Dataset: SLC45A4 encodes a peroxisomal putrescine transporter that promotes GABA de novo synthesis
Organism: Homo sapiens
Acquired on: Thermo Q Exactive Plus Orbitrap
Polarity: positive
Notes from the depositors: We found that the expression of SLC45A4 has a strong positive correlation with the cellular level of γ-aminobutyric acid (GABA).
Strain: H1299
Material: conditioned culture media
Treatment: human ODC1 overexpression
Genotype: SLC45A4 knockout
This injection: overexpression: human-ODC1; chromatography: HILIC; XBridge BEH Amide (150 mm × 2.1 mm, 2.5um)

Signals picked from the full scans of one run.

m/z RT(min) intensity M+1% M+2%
305.158 7.52 4.3e4 - -
205.130 7.53 1.5e5 - -
131.047 7.53 9.4e4 - -
315.128 7.53 7.4e4 - -
227.089 7.53 5.6e4 - -
284.999 7.53 4.7e4 - -
115.123 7.54 6.7e4 - -
306.940 7.54 4.6e4 - -
680.444 7.54 4.5e4 - -
359.092 7.54 1.8e5 - -
437.035 7.54 1.4e5 - -
371.047 7.54 1.0e5 - -
378.092 7.54 7.0e4 - -
170.056 7.54 6.3e4 - -
331.092 7.54 5.6e4 - -
252.096 7.54 5.4e4 - -
355.233 7.54 4.5e4 - -
222.170 7.54 4.5e4 - -
564.359 7.54 4.4e4 - -
154.102 7.54 4.4e4 - -
151.048 7.55 2.5e5 - -
420.280 7.55 9.6e4 - -
386.239 7.55 4.5e4 - -
129.066 7.55 6.1e4 - -
293.146 7.55 5.2e4 - -
146.118 7.56 1.4e5 - -
102.075 7.56 7.0e4 - -
116.082 7.56 4.6e4 - -
252.171 7.56 7.4e4 - -
164.079 7.56 5.6e4 - -
241.148 7.56 4.6e4 - -
213.023 7.56 4.4e4 - -
169.170 7.56 4.3e4 - -
130.004 7.57 7.4e4 - -
119.086 7.57 5.3e4 - -
222.113 7.57 4.8e4 - -
205.143 7.57 4.5e4 - -
131.056 7.57 5.6e4 - -
246.976 7.58 4.7e4 - -
459.017 7.59 8.7e4 - -
274.274 7.59 8.5e4 - -
333.022 7.59 6.3e4 - -
438.379 7.59 4.7e4 - -
270.279 7.59 4.5e4 - -
213.160 7.60 4.4e4 - -
157.050 7.61 5.3e4 - -
160.062 7.61 5.2e4 - -
302.196 7.61 4.4e4 - -
591.938 7.61 5.3e4 - -
202.144 7.61 4.6e4 - -
181.134 7.62 4.8e4 - -
203.092 7.63 4.3e4 - -
232.047 7.64 4.4e4 - -
323.197 7.65 4.4e4 - -
459.304 7.65 4.8e4 - -
169.170 7.66 4.7e4 - -
222.170 7.68 4.3e4 - -
278.132 7.68 4.4e4 - -
172.133 7.69 4.3e4 - -
106.050 7.71 2.0e5 - -
194.998 7.74 8.1e4 - -
200.968 7.74 6.0e4 - -
225.149 7.75 5.6e4 - -
628.383 7.75 4.9e4 - -
169.002 7.75 4.8e4 - -
296.101 7.76 5.6e4 - -
242.079 7.76 2.1e5 - -
209.129 7.78 4.3e4 - -
591.938 7.79 7.5e4 - -
214.984 7.79 8.6e4 - -
168.077 7.79 5.2e4 - -
209.013 7.79 4.4e4 - -
207.018 7.81 8.8e4 - -
437.291 7.81 4.8e4 - -
230.917 7.81 4.5e4 - -
116.035 7.82 9.9e4 - -
208.935 7.83 9.7e4 - -
233.005 7.83 5.4e4 - -
87.056 7.85 2.5e5 - -
213.160 7.91 4.5e4 - -
276.950 7.92 6.8e4 - -
186.953 7.92 5.3e4 - -
163.983 7.92 5.2e4 - -
230.989 7.96 1.2e5 - -
258.110 7.97 1.9e5 - -
182.978 8.00 2.4e5 - -
269.016 8.07 1.4e5 - -
182.123 8.11 1.3e5 - -
287.100 8.15 5.5e4 - -
166.098 8.17 5.4e4 - -
591.938 8.19 5.0e4 - -
196.155 8.21 4.3e4 - -
232.023 8.27 5.7e4 - -
672.409 8.30 5.0e4 - -
232.047 8.31 4.9e4 - -
628.383 8.31 7.2e4 47 -
650.396 8.32 6.4e4 68 -
564.360 8.33 4.8e4 - -
540.331 8.33 7.1e4 - -
130.159 8.34 1.2e5 - -
